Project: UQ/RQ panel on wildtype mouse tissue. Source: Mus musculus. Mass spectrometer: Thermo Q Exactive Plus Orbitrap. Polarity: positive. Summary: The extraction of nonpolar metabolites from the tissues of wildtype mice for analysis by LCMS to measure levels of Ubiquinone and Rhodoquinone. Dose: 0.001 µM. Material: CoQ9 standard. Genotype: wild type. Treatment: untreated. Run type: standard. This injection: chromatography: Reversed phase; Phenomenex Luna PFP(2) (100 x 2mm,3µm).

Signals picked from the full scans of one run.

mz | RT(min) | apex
761.6 | 2.98 | 1.3e5
786.6 | 2.99 | 3.8e5
758.6 | 2.99 | 8.8e4
761.6 | 2.99 | 1.3e5
761.6 | 3.04 | 1.2e5
904.6 | 3.05 | 7.7e4
758.6 | 3.12 | 8.9e4
904.6 | 3.12 | 7.2e4
761.6 | 3.18 | 1.2e5
627.5 | 3.22 | 1.4e5
904.6 | 3.27 | 7.3e4
786.6 | 3.28 | 3.7e5
761.6 | 3.28 | 1.2e5
627.5 | 3.33 | 1.4e5
758.6 | 3.38 | 8.4e4
904.6 | 3.39 | 7.2e4
758.6 | 3.45 | 8.3e4
786.6 | 3.46 | 3.6e5
761.6 | 3.50 | 1.3e5
627.5 | 3.53 | 1.4e5
758.6 | 3.58 | 8.1e4
786.6 | 3.59 | 3.9e5
627.5 | 3.59 | 1.4e5
761.6 | 3.68 | 1.2e5
758.6 | 3.75 | 9.1e4
761.6 | 3.80 | 1.4e5
663.5 | 3.82 | 2.9e5
758.6 | 3.84 | 1.1e5
812.6 | 3.87 | 1.5e5
628.5 | 3.87 | 7.6e4
787.6 | 3.89 | 3.2e5
627.5 | 3.90 | 1.9e5
810.6 | 3.92 | 2.0e5
758.6 | 3.92 | 1.9e5
808.6 | 3.92 | 1.1e5
782.6 | 3.92 | 9.2e4
904.6 | 3.92 | 8.9e4
834.6 | 3.92 | 8.0e4
760.6 | 3.93 | 5.6e5
812.6 | 3.93 | 2.2e5
627.5 | 3.93 | 2.0e5
887.6 | 3.93 | 8.6e4
789.6 | 3.95 | 2.4e5
759.6 | 3.96 | 8.9e4
786.6 | 3.97 | 8.9e5
836.5 | 3.97 | 1.5e5
815.7 | 3.97 | 1.3e5
788.6 | 3.98 | 5.5e5
784.6 | 3.99 | 1.0e5
813.7 | 3.99 | 7.8e4
787.6 | 4.00 | 4.1e5
814.6 | 4.00 | 1.3e5
663.5 | 4.02 | 8.1e4
834.6 | 4.02 | 7.6e4
675.7 | 4.06 | 3.7e5
676.7 | 4.07 | 3.7e5
796.6 | 4.08 | 1.5e5
628.2 | 4.09 | 6.6e5
630.2 | 4.09 | 2.9e5
758.6 | 4.09 | 1.2e5
775.6 | 4.09 | 7.5e4
634.5 | 4.09 | 7.2e4
813.5 | 4.09 | 7.2e4
648.5 | 4.10 | 8.8e4
672.5 | 4.14 | 7.2e4
870.5 | 4.16 | 3.0e5
962.7 | 4.16 | 2.9e5
871.5 | 4.16 | 1.9e5
945.6 | 4.16 | 1.3e5
948.6 | 4.16 | 7.9e4
620.4 | 4.16 | 7.9e4
628.5 | 4.16 | 7.5e4
708.5 | 4.18 | 7.6e4
632.5 | 4.19 | 1.2e5
677.5 | 4.19 | 7.8e4
662.0 | 4.21 | 9.6e4
934.6 | 4.23 | 1.5e5
706.5 | 4.23 | 7.4e4
702.2 | 4.24 | 7.8e5
704.2 | 4.24 | 4.2e5
674.5 | 4.24 | 4.1e5
690.5 | 4.24 | 3.9e5
633.0 | 4.24 | 9.7e4
702.5 | 4.24 | 7.9e4
719.5 | 4.25 | 1.4e5
632.5 | 4.27 | 1.5e5
691.0 | 4.27 | 1.3e5
662.0 | 4.27 | 1.2e5
962.6 | 4.27 | 1.0e5
603.5 | 4.27 | 9.5e4
661.5 | 4.28 | 1.7e5
633.0 | 4.28 | 1.1e5
748.6 | 4.30 | 1.7e5
720.0 | 4.30 | 1.5e5
603.5 | 4.30 | 9.4e4
631.5 | 4.31 | 7.7e4
777.6 | 4.32 | 1.4e5
776.2 | 4.32 | 8.3e4
749.1 | 4.34 | 1.3e5
807.1 | 4.34 | 8.8e4
720.5 | 4.34 | 8.2e4
776.2 | 4.36 | 4.1e5
679.5 | 4.36 | 1.7e5
806.6 | 4.36 | 1.0e5
778.2 | 4.37 | 2.6e5
704.6 | 4.41 | 3.4e5
893.7 | 4.46 | 8.2e4
603.5 | 4.46 | 7.3e4
612.6 | 4.47 | 8.4e4
660.5 | 4.48 | 1.4e5
850.3 | 4.50 | 3.6e5
712.5 | 4.52 | 8.4e4
607.4 | 4.54 | 1.7e5
624.4 | 4.54 | 9.4e4
652.4 | 4.54 | 8.2e4
631.5 | 4.56 | 1.5e5
659.5 | 4.56 | 8.3e4
792.6 | 4.58 | 8.5e4
618.3 | 4.59 | 1.6e5
620.3 | 4.59 | 8.8e4
647.5 | 4.60 | 1.6e5
648.5 | 4.60 | 7.8e4
612.6 | 4.61 | 1.1e5
663.5 | 4.63 | 6.3e5
663.5 | 4.65 | 3.9e6
680.5 | 4.66 | 5.1e6
664.5 | 4.66 | 3.6e6
612.6 | 4.67 | 1.1e5
924.3 | 4.67 | 1.0e5
663.5 | 4.68 | 2.1e7
685.4 | 4.68 | 2.4e6
623.4 | 4.68 | 6.9e5
724.5 | 4.68 | 1.7e5
752.5 | 4.68 | 1.6e5
696.5 | 4.68 | 1.3e5
679.5 | 4.68 | 7.5e4
701.4 | 4.69 | 2.8e6
663.2 | 4.69 | 2.8e5
773.6 | 4.69 | 2.1e5
892.7 | 4.69 | 1.0e5
906.7 | 4.69 | 9.9e4
663.5 | 4.70 | 4.3e7
664.5 | 4.70 | 1.9e7
607.4 | 4.70 | 1.3e6
608.4 | 4.70 | 5.6e5
732.9 | 4.70 | 5.6e5
733.4 | 4.70 | 4.7e5
792.6 | 4.70 | 3.4e5
732.5 | 4.70 | 2.2e5
797.4 | 4.70 | 1.8e5
975.8 | 4.70 | 1.7e5
754.0 | 4.70 | 1.5e5
766.4 | 4.70 | 1.1e5
691.4 | 4.70 | 1.1e5
796.4 | 4.70 | 1.1e5
663.8 | 4.70 | 1.0e5
663.2 | 4.70 | 8.2e4
680.5 | 4.71 | 1.3e7
681.5 | 4.71 | 5.9e6
685.4 | 4.71 | 4.7e6
736.5 | 4.71 | 2.5e6
726.5 | 4.71 | 9.7e5
807.4 | 4.71 | 3.2e5
663.2 | 4.71 | 2.8e5
663.7 | 4.71 | 2.7e5
808.4 | 4.71 | 2.2e5
806.4 | 4.71 | 2.0e5
753.0 | 4.71 | 1.7e5
753.4 | 4.71 | 1.6e5
691.9 | 4.71 | 1.6e5
798.4 | 4.71 | 1.4e5
692.4 | 4.71 | 1.3e5
706.5 | 4.71 | 9.1e4
920.7 | 4.71 | 8.1e4
647.4 | 4.71 | 7.8e4
712.9 | 4.71 | 7.2e4
664.5 | 4.72 | 1.6e7
708.5 | 4.72 | 5.4e6
762.6 | 4.72 | 3.9e5
836.6 | 4.72 | 2.3e5
722.5 | 4.72 | 1.5e5
907.7 | 4.72 | 1.2e5
833.6 | 4.72 | 1.1e5
750.5 | 4.73 | 7.5e5
731.5 | 4.73 | 2.4e5
832.5 | 4.73 | 7.8e4
895.7 | 4.74 | 1.4e5
630.5 | 4.76 | 1.0e5
663.5 | 4.82 | 1.4e6
681.5 | 4.82 | 3.1e5
681.5 | 4.85 | 2.3e5
944.7 | 4.85 | 8.0e4
646.6 | 4.85 | 7.2e4
630.5 | 4.87 | 1.6e5
612.6 | 4.88 | 1.1e5
631.5 | 4.88 | 9.8e4
752.4 | 4.91 | 1.7e5
611.6 | 4.92 | 9.7e4
998.3 | 4.93 | 1.5e5
647.5 | 4.94 | 1.6e6
752.4 | 4.95 | 7.8e5
763.6 | 4.95 | 1.5e5
647.5 | 4.96 | 9.8e6
610.2 | 4.96 | 9.5e5
751.4 | 4.96 | 7.0e5
610.6 | 4.96 | 2.5e5
716.9 | 4.96 | 1.6e5
981.3 | 4.96 | 1.1e5
750.4 | 4.97 | 1.5e6
613.2 | 4.97 | 2.9e5
709.5 | 4.97 | 2.0e5
716.4 | 4.97 | 1.8e5
738.5 | 4.97 | 1.7e5
717.4 | 4.97 | 1.6e5
611.6 | 4.97 | 1.2e5
683.4 | 4.97 | 1.0e5
647.5 | 4.98 | 8.8e6
648.5 | 4.98 | 4.1e6
612.2 | 4.98 | 1.8e6
611.2 | 4.98 | 1.7e6
752.4 | 4.98 | 8.8e5
751.4 | 4.98 | 7.6e5
701.4 | 4.98 | 5.0e5
709.4 | 4.98 | 1.8e5
895.7 | 4.98 | 1.6e5
612.6 | 4.98 | 1.2e5
980.3 | 4.98 | 1.0e5
711.4 | 4.98 | 9.4e4
710.4 | 4.98 | 8.1e4
615.2 | 4.98 | 7.1e4
610.2 | 5.00 | 4.3e6
612.2 | 5.00 | 2.0e6
631.1 | 5.00 | 6.6e5
603.5 | 5.00 | 3.4e5
633.1 | 5.00 | 3.2e5
867.7 | 5.00 | 7.9e4
750.4 | 5.01 | 1.4e6
685.4 | 5.01 | 3.8e5
702.4 | 5.01 | 2.4e5
681.5 | 5.02 | 1.1e5
616.6 | 5.03 | 7.7e4
603.5 | 5.04 | 3.4e5
612.6 | 5.04 | 1.2e5
895.7 | 5.04 | 1.2e5
610.6 | 5.05 | 3.3e5
638.7 | 5.05 | 1.1e5
611.2 | 5.06 | 2.3e5
702.4 | 5.06 | 2.1e5
610.2 | 5.08 | 2.1e5
680.5 | 5.08 | 1.9e5
681.5 | 5.12 | 8.7e4
702.4 | 5.15 | 2.0e5
603.5 | 5.19 | 1.1e5
702.4 | 5.25 | 1.5e5
612.6 | 5.25 | 1.1e5
663.5 | 5.26 | 5.0e5
702.4 | 5.28 | 2.0e5
638.7 | 5.32 | 9.0e4
615.6 | 5.34 | 5.2e5
705.1 | 5.34 | 2.1e5
612.6 | 5.34 | 9.1e4
684.2 | 5.35 | 1.6e6
707.1 | 5.35 | 1.4e5
686.2 | 5.36 | 1.0e6
684.2 | 5.37 | 1.8e6
638.7 | 5.37 | 1.1e5
702.4 | 5.39 | 1.7e5
631.6 | 5.39 | 8.0e4
663.5 | 5.40 | 4.0e5
615.6 | 5.41 | 6.4e5
600.5 | 5.42 | 1.6e5
628.4 | 5.42 | 1.6e5
638.7 | 5.42 | 1.1e5
601.5 | 5.43 | 8.6e4
628.4 | 5.44 | 1.5e5
615.6 | 5.45 | 6.1e5
686.4 | 5.46 | 1.0e5
612.6 | 5.49 | 9.5e4
699.6 | 5.49 | 8.5e4
615.6 | 5.51 | 3.3e5
699.6 | 5.52 | 8.1e4
701.4 | 5.53 | 3.0e5
612.6 | 5.54 | 1.1e5
663.5 | 5.68 | 3.5e5
603.5 | 5.68 | 7.2e4
702.4 | 5.70 | 1.4e5
663.5 | 5.72 | 3.4e5
702.4 | 5.73 | 1.5e5
702.4 | 5.78 | 1.4e5
663.5 | 5.86 | 2.8e5
702.4 | 5.89 | 1.2e5
758.2 | 5.94 | 1.1e5
680.5 | 5.94 | 9.0e4
760.2 | 5.96 | 1.7e5
761.2 | 5.99 | 1.5e5
663.5 | 6.01 | 2.9e5
701.4 | 6.01 | 2.8e5
603.5 | 6.01 | 8.0e4
758.2 | 6.03 | 7.7e5
760.2 | 6.03 | 4.9e5
779.2 | 6.04 | 1.6e5
781.2 | 6.04 | 1.0e5
701.4 | 6.09 | 3.0e5
686.4 | 6.09 | 1.0e5
612.6 | 6.09 | 8.4e4
640.6 | 6.11 | 1.3e5
759.2 | 6.12 | 2.2e5
759.2 | 6.15 | 1.1e5
640.6 | 6.16 | 1.4e5
668.6 | 6.18 | 1.3e5
668.6 | 6.26 | 1.9e5
612.6 | 6.26 | 8.6e4
610.6 | 6.30 | 8.0e4
668.6 | 6.31 | 2.1e5
701.4 | 6.32 | 2.7e5
638.6 | 6.32 | 1.0e5
612.6 | 6.32 | 9.2e4
668.6 | 6.40 | 2.0e5
638.6 | 6.40 | 1.2e5
680.5 | 6.41 | 8.1e4
638.6 | 6.45 | 1.2e5
702.4 | 6.45 | 1.1e5
663.5 | 6.47 | 2.3e5
612.6 | 6.47 | 9.5e4
603.5 | 6.47 | 7.3e4
702.4 | 6.49 | 1.1e5
668.6 | 6.53 | 2.3e5
696.7 | 6.53 | 1.4e5
610.6 | 6.58 | 7.8e4
638.6 | 6.61 | 1.8e5
702.4 | 6.63 | 1.2e5
686.4 | 6.63 | 7.4e4
668.6 | 6.64 | 2.4e5
639.6 | 6.64 | 9.2e4
663.5 | 6.68 | 2.2e5
638.6 | 6.68 | 2.0e5
696.7 | 6.69 | 2.0e5
666.7 | 6.69 | 9.6e4
612.6 | 6.71 | 1.0e5
663.5 | 6.72 | 2.1e5
696.7 | 6.74 | 2.5e5
702.4 | 6.77 | 9.7e4
702.4 | 6.81 | 9.1e4
666.7 | 6.85 | 1.2e5
879.6 | 6.86 | 1.0e5
701.4 | 6.87 | 2.3e5
685.4 | 6.88 | 1.7e5
612.6 | 6.88 | 1.0e5
603.5 | 6.88 | 7.2e4
701.4 | 6.89 | 2.0e5
832.2 | 6.89 | 9.0e4
663.5 | 6.90 | 2.3e5
666.6 | 6.91 | 1.5e5
833.2 | 6.92 | 1.4e5
686.4 | 6.94 | 7.2e4
833.3 | 6.95 | 2.1e5
832.2 | 7.00 | 4.4e5
663.5 | 7.00 | 1.8e5
685.4 | 7.00 | 1.4e5
853.2 | 7.00 | 7.8e4
833.3 | 7.03 | 2.6e5
612.6 | 7.08 | 8.7e4
664.5 | 7.20 | 9.8e4
685.4 | 7.21 | 1.2e5
612.6 | 7.21 | 1.0e5
702.4 | 7.21 | 8.2e4
680.5 | 7.22 | 7.3e4
701.4 | 7.24 | 1.5e5
612.6 | 7.42 | 9.9e4
663.5 | 7.49 | 1.8e5
701.4 | 7.49 | 1.3e5
685.4 | 7.49 | 1.1e5
685.4 | 7.58 | 1.2e5
612.6 | 7.58 | 8.9e4
685.4 | 7.78 | 1.1e5
612.6 | 7.78 | 8.4e4
612.6 | 7.90 | 7.9e4
685.4 | 7.92 | 9.6e4
685.5 | 7.96 | 9.2e4
701.4 | 7.97 | 1.1e5
685.4 | 8.02 | 1.1e5
612.6 | 8.02 | 8.6e4
685.4 | 8.04 | 9.9e4
663.5 | 8.08 | 1.3e5
612.6 | 8.08 | 9.8e4
685.4 | 8.10 | 1.1e5
612.6 | 8.10 | 8.2e4
603.5 | 8.11 | 7.4e4
685.4 | 8.13 | 1.0e5
612.6 | 8.13 | 9.1e4
612.6 | 8.14 | 7.5e4
612.6 | 8.15 | 7.6e4
612.6 | 8.16 | 7.7e4
612.6 | 8.19 | 7.5e4
612.6 | 8.20 | 1.0e5
663.5 | 8.21 | 1.6e5
685.4 | 8.21 | 1.1e5
603.5 | 8.21 | 9.1e4
911.7 | 8.21 | 1.6e5
612.6 | 8.21 | 1.3e5
